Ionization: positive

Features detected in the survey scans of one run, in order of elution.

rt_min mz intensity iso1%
9.47 165.987 1.4e1 -
9.49 156.964 1.0e1 -
9.50 113.969 7.1e1 -
9.50 176.982 1.5e1 -
9.51 186.964 6.3e1 -
9.52 138.989 6.1e0 -
9.56 172.000 1.8e1 -
9.56 126.956 9.1e0 -
9.56 258.889 2.2e1 -
9.56 485.273 1.9e1 -
9.57 129.999 7.1e0 -
9.58 111.520 2.4e1 -
9.58 169.977 1.7e1 -
9.59 313.289 2.1e1 -
9.59 112.962 1.9e1 -
9.59 153.012 4.1e0 -
9.60 128.957 6.5e1 -
9.60 110.016 4.1e1 -
9.60 258.905 1.5e1 -
9.61 155.973 7.1e0 -
9.61 100.510 2.7e1 -
9.61 114.965 1.1e1 -
9.61 114.016 4.6e0 -
9.65 159.979 1.6e1 -
9.67 149.952 1.0e1 -
9.67 102.090 5.1e0 -
9.69 139.989 3.4e1 -
9.69 111.516 1.8e1 -
9.69 113.015 1.2e1 -
9.70 147.956 6.8e0 -
9.72 241.880 2.2e1 23
9.72 154.985 2.1e1 -
9.72 128.953 6.7e1 -
9.72 140.956 6.1e0 -
9.73 113.967 7.7e1 -
9.74 141.966 7.3e1 -
9.74 113.964 7.3e1 -
9.74 169.981 1.8e1 -
9.74 100.015 6.1e0 -
9.74 105.964 3.0e0 -
